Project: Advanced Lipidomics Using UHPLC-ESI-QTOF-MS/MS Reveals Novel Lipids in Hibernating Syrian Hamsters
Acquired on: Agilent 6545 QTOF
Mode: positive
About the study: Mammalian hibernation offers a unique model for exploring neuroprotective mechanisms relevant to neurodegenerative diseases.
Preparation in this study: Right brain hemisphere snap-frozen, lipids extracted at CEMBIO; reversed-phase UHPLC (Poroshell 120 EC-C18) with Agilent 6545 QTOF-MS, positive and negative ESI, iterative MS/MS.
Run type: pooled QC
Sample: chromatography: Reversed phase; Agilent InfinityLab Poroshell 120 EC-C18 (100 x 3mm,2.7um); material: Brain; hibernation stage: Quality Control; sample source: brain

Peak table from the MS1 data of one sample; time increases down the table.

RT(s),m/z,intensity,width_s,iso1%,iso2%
729,445.380,9.0e2,5,-,-
730,515.413,8.1e3,36,-,-
730,826.672,6.6e3,6,-,-
730,832.614,5.4e3,6,56,23
730,537.394,4.6e3,16,-,-
730,627.532,4.5e3,5,49,-
730,579.535,4.3e3,4,-,-
730,613.476,3.5e3,24,-,-
730,622.579,2.7e3,7,-,-
730,339.289,1.8e3,5,-,-
730,615.571,1.1e3,4,-,-
731,860.699,7.4e3,4,-,-
731,638.654,4.4e3,4,-,-
731,727.546,3.4e3,4,-,-
731,839.711,3.2e3,8,-,-
731,681.613,2.5e3,5,63,-
731,688.528,1.7e3,9,-,-
732,671.558,6.0e3,5,-,-
732,666.604,5.9e3,5,45,-
732,981.277,5.6e3,4,88,52
732,980.278,5.6e3,4,-,-
732,794.686,5.2e3,4,-,-
732,631.566,3.0e3,12,50,-
732,687.535,1.8e3,6,-,-
732,796.686,1.5e3,10,-,-
732,577.519,1.2e3,4,-,-
732,657.614,1.2e3,4,-,-
732,403.233,8.8e2,6,-,-
733,598.577,7.6e3,4,49,-
733,563.540,2.9e3,4,-,-
733,553.530,2.7e3,27,-,-
733,551.542,2.3e3,13,47,-
733,607.565,2.2e3,7,-,-
733,163.968,2.2e3,69,-,-
733,664.671,1.4e3,4,-,-
734,629.548,5.4e3,5,55,-
734,776.653,4.8e3,7,51,-
734,625.598,3.5e3,4,-,-
734,824.651,3.2e3,6,-,-
734,797.695,1.4e3,30,-,-
734,783.683,1.1e3,28,-,-
734,607.612,1.1e3,29,-,-
734,916.600,1.1e3,20,-,-
734,419.351,8.6e2,10,-,-
734,880.606,8.0e2,8,-,-
735,790.675,5.0e3,4,-,-
735,860.718,4.0e3,5,56,49
735,864.690,3.7e3,5,-,-
735,732.696,2.9e3,5,-,-
735,697.612,2.5e3,16,64,-
735,597.488,1.2e3,4,-,-
735,590.535,1.2e3,13,-,-
735,692.617,9.4e2,6,-,-
735,628.550,9.4e2,11,-,-
736,1088.835,4.6e3,4,-,-
736,1072.840,4.6e3,5,65,-
736,1074.855,3.3e3,5,48,-
736,820.618,3.3e3,5,-,-
736,842.713,3.2e3,4,45,-
736,878.704,2.9e3,6,76,-
736,1048.839,2.9e3,4,-,-
736,841.716,2.8e3,10,-,-
736,794.603,2.7e3,6,-,-
736,853.718,2.4e3,14,-,-
736,856.719,2.3e3,4,-,-
736,824.716,1.8e3,22,-,-
736,1030.785,1.8e3,6,-,-
736,883.736,1.6e3,5,-,-
736,842.599,1.6e3,4,-,-
736,816.585,1.5e3,4,-,-
736,429.376,1.5e3,41,-,-
736,131.162,1.3e3,51,-,-
736,770.655,8.7e2,7,-,-
737,1014.788,1.6e3,6,-,-
737,566.565,1.4e3,28,-,-
737,769.664,1.3e3,15,-,-
737,165.965,1.3e3,52,-,-
737,1076.785,9.1e2,4,-,-
737,633.581,7.6e2,5,-,-
738,1024.841,7.4e3,4,75,-
738,872.765,5.6e3,3,-,-
738,892.676,3.7e3,6,56,-
738,809.699,1.7e3,25,-,-
738,876.716,1.6e3,7,-,-
738,1498.981,1.1e3,4,-,-
738,1087.797,9.2e2,9,-,-
739,866.660,5.4e3,6,54,-
739,672.626,5.0e3,4,-,-
739,1050.855,3.0e3,6,57,-
739,589.531,2.7e3,14,-,-
739,652.648,2.3e3,10,-,-
739,568.563,2.2e3,11,-,-
739,863.659,2.0e3,4,-,-
739,819.666,1.9e3,7,-,-
739,724.659,1.8e3,9,-,-
739,810.710,1.7e3,28,-,-
739,1519.958,1.3e3,6,-,-
739,827.698,1.2e3,21,-,-
740,674.609,6.5e3,4,44,-
740,1054.295,4.4e3,4,102,94
